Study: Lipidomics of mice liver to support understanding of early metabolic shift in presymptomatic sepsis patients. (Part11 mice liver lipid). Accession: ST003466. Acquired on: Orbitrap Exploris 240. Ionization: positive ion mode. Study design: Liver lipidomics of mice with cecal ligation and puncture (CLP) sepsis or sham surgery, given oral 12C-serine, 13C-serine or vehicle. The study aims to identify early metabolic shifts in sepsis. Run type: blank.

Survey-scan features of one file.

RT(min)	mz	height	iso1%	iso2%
5.37	934.363	5.7e4	-	-
5.37	447.346	5.6e4	-	-
5.40	690.269	7.4e4	-	-
5.40	690.018	7.1e4	84	-
5.41	704.779	7.3e4	-	-
5.41	745.878	5.0e4	-	-
5.42	933.360	6.8e4	-	-
5.46	738.539	6.7e4	-	-
5.46	721.361	4.7e4	73	-
5.48	721.529	5.4e4	-	-
5.51	763.056	5.5e4	-	-
5.54	755.551	5.1e4	-	-
5.58	731.202	5.3e4	-	-
5.59	705.281	5.2e4	-	-
5.60	933.694	9.1e4	-	-
5.60	719.540	7.2e4	-	-
5.61	740.877	5.8e4	-	-
5.65	719.290	9.3e4	-	-
5.65	705.031	7.1e4	-	-
5.66	865.029	6.5e4	-	-
5.66	731.536	5.4e4	-	-
5.67	748.213	6.0e4	-	-
5.67	952.707	5.5e4	-	-
5.70	640.195	1.2e5	67	39
5.70	723.863	5.8e4	-	-
5.70	719.039	5.0e4	-	-
5.71	953.042	8.3e4	-	-
5.71	714.215	6.8e4	72	-
5.72	755.718	5.2e4	-	-
5.74	953.711	5.7e4	-	-
5.75	782.403	5.0e4	-	-
5.76	765.224	5.7e4	99	-
5.76	682.179	5.4e4	-	-
5.77	724.038	7.4e4	-	-
5.77	719.791	5.7e4	-	-
5.77	733.370	5.6e4	-	-
5.77	782.235	5.3e4	93	-
5.80	953.377	8.4e4	-	-
5.80	972.724	7.0e4	-	-
5.80	740.875	6.4e4	-	-
5.80	731.035	4.7e4	-	-
5.81	740.708	6.5e4	-	-
5.81	748.543	6.1e4	-	-
5.81	757.719	5.0e4	-	-
5.82	733.548	8.0e4	97	-
5.85	758.054	7.3e4	-	-
5.85	733.704	4.9e4	-	-
5.86	733.800	8.7e4	-	-
5.86	972.389	8.1e4	-	-
5.86	626.216	5.4e4	-	-
5.87	774.898	7.4e4	-	-
5.91	973.057	5.9e4	-	-
5.93	750.549	8.8e4	-	-
5.94	741.042	5.6e4	-	-
5.94	726.200	5.3e4	-	-
5.94	709.188	5.1e4	-	-
5.95	750.382	4.9e4	-	-
5.95	774.731	4.9e4	100	-
5.96	757.886	6.0e4	-	-
5.96	806.591	5.3e4	-	-
5.96	716.520	5.1e4	-	-
5.97	743.378	5.3e4	-	-
6.01	748.560	6.5e4	-	-
6.01	972.055	5.1e4	-	-
6.06	743.044	7.4e4	-	-
6.07	847.607	6.2e4	66	-
6.09	784.573	5.2e4	-	-
6.09	720.539	5.0e4	-	-
6.10	767.728	6.9e4	-	-
6.10	767.561	6.8e4	75	-
6.12	743.211	8.6e4	-	-
6.12	735.706	6.3e4	-	-
6.12	734.302	5.7e4	-	-
6.12	906.315	5.7e4	-	-
6.12	701.857	4.8e4	-	-
6.13	777.233	1.3e5	-	-
6.13	753.057	8.3e4	-	-
6.13	760.055	7.3e4	-	-
6.13	750.716	6.0e4	-	-
6.14	878.283	1.4e5	81	74
6.14	991.402	6.3e4	-	-
6.14	579.362	5.8e4	-	-
6.14	718.862	4.7e4	-	-
6.15	907.314	6.2e4	71	-
6.15	767.393	5.9e4	-	-
6.15	687.506	4.8e4	-	-
6.16	992.740	9.9e4	-	-
6.16	748.812	6.3e4	-	-
6.16	760.552	5.2e4	-	-
6.18	748.060	5.8e4	66	-
6.18	777.068	5.6e4	109	-
6.19	794.412	4.9e4	-	-
6.20	760.223	8.6e4	-	-
6.20	991.736	8.0e4	99	-
6.20	748.311	7.8e4	-	-
6.20	760.391	4.8e4	-	-
6.21	743.545	4.9e4	-	-
6.23	801.583	5.2e4	-	-
6.25	1011.083	6.6e4	-	-
6.26	736.207	5.8e4	-	-
6.28	752.885	5.4e4	-	-
6.28	794.246	4.9e4	-	-
6.28	763.322	4.8e4	-	-
6.29	755.557	9.3e4	-	-
6.31	777.070	5.9e4	-	-
6.31	769.897	5.2e4	92	-
6.34	763.070	8.2e4	-	-
6.34	714.215	7.2e4	-	-
6.34	715.216	5.7e4	62	-
6.35	1011.418	6.5e4	-	-
6.37	1011.752	5.0e4	-	-
6.37	762.892	4.9e4	-	-
6.37	811.424	4.8e4	-	-
6.37	745.380	4.7e4	-	-
6.38	1010.748	4.9e4	-	-
6.39	787.075	5.5e4	-	-
6.40	745.547	6.5e4	-	-
6.42	875.652	4.7e4	-	-
6.45	721.535	5.0e4	-	-
6.46	770.063	6.6e4	-	-
6.46	804.087	5.0e4	-	-
6.47	762.821	7.8e4	-	-
6.47	745.713	5.6e4	-	-
6.48	762.563	8.3e4	-	-
6.48	738.375	5.7e4	-	-
6.49	779.737	6.5e4	-	-
6.49	1030.431	6.3e4	-	-
6.49	762.392	5.3e4	-	-
6.50	777.079	5.3e4	-	-
6.51	777.331	7.5e4	-	-
6.51	779.904	5.9e4	-	-
6.53	786.908	4.9e4	-	-
6.54	764.542	1.1e5	42	-
6.56	570.547	2.1e5	38	-
6.56	742.562	1.1e5	46	-
6.56	787.242	5.4e4	-	-
6.56	730.872	5.2e4	-	-
6.57	777.582	8.8e4	-	-
6.57	780.509	5.2e4	-	-
6.58	964.710	5.0e4	-	-
6.59	978.761	5.7e4	69	-
6.60	662.498	4.9e4	-	-
6.62	755.388	6.1e4	-	-
6.62	789.577	6.1e4	-	-
6.62	796.748	5.4e4	76	-
6.64	772.065	5.3e4	105	-
6.64	714.026	5.0e4	-	-
6.65	1030.766	6.2e4	-	-
6.66	777.833	4.8e4	-	-
6.67	772.400	8.6e4	-	-
6.67	796.581	7.5e4	-	-
6.67	789.243	5.5e4	60	-
6.70	772.232	6.6e4	-	-
6.70	789.411	5.0e4	-	-
6.74	755.221	5.8e4	-	-
6.74	813.592	5.5e4	-	-
6.74	765.061	4.8e4	-	-
6.74	789.076	4.6e4	-	-
6.81	782.078	8.2e4	-	-
6.81	1049.778	5.4e4	97	-
6.82	764.894	5.0e4	-	-
6.82	764.727	4.7e4	-	-
6.83	791.842	8.4e4	55	-
6.85	747.882	4.9e4	-	-
6.89	792.093	7.4e4	-	-
6.90	781.905	5.3e4	-	-
6.90	823.266	5.2e4	-	-
6.93	798.750	4.8e4	123	-
6.94	798.593	5.4e4	-	-
6.96	781.738	5.2e4	78	-
6.97	520.486	6.1e4	-	-
6.98	806.093	6.8e4	-	-
6.98	757.890	5.0e4	-	-
6.99	737.641	7.7e4	-	-
6.99	823.601	5.0e4	-	-
7.00	760.628	1.0e5	40	-
7.00	757.722	7.1e4	-	-
7.00	595.372	4.7e4	-	-
7.02	757.556	5.8e4	-	-
7.03	791.588	7.4e4	-	-
7.03	764.894	5.6e4	-	-
7.04	740.550	7.4e4	-	-
7.04	806.353	7.1e4	-	-
7.06	774.564	6.3e4	-	-
7.06	774.402	4.7e4	-	-
7.08	662.233	8.7e4	-	-
7.08	798.919	5.5e4	-	-
7.09	765.228	5.0e4	-	-
7.10	818.593	4.9e4	-	-
7.10	1069.794	4.7e4	-	-
7.12	1069.460	5.7e4	-	-
7.12	750.219	4.9e4	114	-
7.13	775.068	5.4e4	-	-
7.14	744.261	1.7e5	64	53
7.15	806.602	7.6e4	-	-
7.15	799.085	5.4e4	-	-
7.15	731.036	4.7e4	-	-
7.17	716.521	7.1e4	-	-
7.17	774.734	6.9e4	-	-
7.17	808.756	6.8e4	-	-
